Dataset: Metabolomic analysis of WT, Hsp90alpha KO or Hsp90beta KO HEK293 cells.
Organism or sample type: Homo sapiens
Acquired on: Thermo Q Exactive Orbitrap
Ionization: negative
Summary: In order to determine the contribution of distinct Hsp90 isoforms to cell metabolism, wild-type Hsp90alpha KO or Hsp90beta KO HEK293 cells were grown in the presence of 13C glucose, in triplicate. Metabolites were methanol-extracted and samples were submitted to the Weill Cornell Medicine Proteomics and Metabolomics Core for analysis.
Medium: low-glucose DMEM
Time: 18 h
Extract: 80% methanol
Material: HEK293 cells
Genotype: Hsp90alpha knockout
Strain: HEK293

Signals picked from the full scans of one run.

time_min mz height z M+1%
13.20 603.968 1.1e6 1 16
13.20 265.043 8.5e5 - -
13.20 301.475 5.3e5 2 22
13.22 571.070 4.1e6 1 19
13.22 565.050 2.7e6 1 25
13.22 576.087 1.8e6 1 11
13.22 570.067 1.8e6 - -
13.22 293.486 1.6e6 2 29
13.22 130.087 1.1e6 - -
13.22 574.080 1.0e6 1 48
13.22 431.039 1.0e6 1 12
13.22 259.022 8.7e5 1 8
13.22 265.984 4.4e5 2 23
13.24 568.060 1.1e6 1 43
13.24 567.057 8.7e5 - -
13.24 587.982 8.1e5 1 29
13.24 429.032 6.1e5 1 31
13.26 134.047 9.0e5 1 9
13.28 128.035 5.5e6 - -
13.37 112.986 1.6e6 - -
13.43 402.995 9.6e6 1 13
13.43 408.012 4.3e6 1 10
13.43 138.020 3.8e6 - -
13.43 406.005 2.3e6 1 32
13.43 177.040 1.6e6 - -
13.43 500.972 1.2e6 1 15
13.53 132.030 9.4e5 1 7
13.55 175.036 2.6e6 1 8
13.57 138.020 3.7e6 - -
13.59 338.066 7.0e5 - -
13.66 138.020 3.6e6 - -
13.72 305.069 1.2e7 2 24
13.72 611.150 9.2e6 1 25
13.72 138.020 3.7e6 - -
13.72 402.011 2.2e6 1 11
13.72 709.131 1.1e6 1 26
13.72 306.067 7.1e5 2 28
13.72 407.028 4.4e5 1 9
13.76 246.062 1.2e6 1 14
13.86 128.035 4.9e6 - -
13.89 187.996 2.7e6 - -
13.89 184.986 2.6e6 1 7
13.91 285.973 5.3e5 - -
13.91 282.963 5.1e5 1 6
14.01 492.087 7.4e5 1 15
14.01 489.076 6.8e5 1 21
14.08 303.083 9.1e6 1 12
14.10 401.060 6.5e6 1 13
14.10 138.020 3.7e6 - -
14.10 285.073 1.4e6 1 13
14.20 314.905 4.4e5 - -
14.22 96.970 4.9e6 - -
14.22 261.073 2.8e6 1 11
14.22 216.928 6.0e5 - -
14.25 168.981 1.4e6 - -
14.25 205.035 8.4e5 1 9
14.27 178.973 4.8e5 - -
14.33 247.057 1.4e6 1 10
14.33 401.050 9.2e5 1 12
14.35 128.035 4.7e6 - -
14.35 138.020 3.7e6 - -
14.37 194.937 1.4e6 - -
14.42 78.959 1.1e6 - -
14.42 166.975 1.1e6 1 6
14.42 169.985 1.1e6 - -
14.44 128.035 4.6e6 - -
14.44 267.953 2.8e6 - -
14.44 264.942 2.6e6 1 6
14.44 176.926 5.8e5 - -
14.46 194.927 1.6e7 1 0
14.46 96.960 5.4e6 - -
14.46 138.020 3.7e6 - -
14.46 442.017 8.3e5 1 13
14.48 78.959 1.3e6 - -
14.48 240.977 4.8e5 1 26
14.50 406.005 5.2e5 1 34
14.52 128.035 4.6e6 - -
14.52 402.995 2.4e6 1 13
14.52 408.012 1.0e6 1 9
14.52 217.003 8.5e5 1 9
14.52 251.962 5.6e5 2 20
14.52 281.972 4.9e5 1 22
14.54 482.961 8.8e6 1 14
14.54 487.978 3.8e6 1 10
14.54 485.971 2.0e6 1 35
14.56 119.035 6.5e6 - -
14.56 112.986 1.5e6 - -
14.58 138.020 3.9e6 - -
14.67 89.024 2.8e6 - -
14.67 112.986 1.5e6 - -
14.73 402.011 6.5e5 1 11
14.75 481.977 2.3e6 1 12
14.75 486.994 4.9e5 - -
14.77 128.035 4.7e6 - -
14.77 89.024 2.9e6 - -
14.77 112.986 1.6e6 - -
14.79 138.020 4.0e6 - -
14.81 177.040 1.8e6 - -
14.84 191.020 2.7e7 1 10
14.84 193.026 1.2e7 1 13
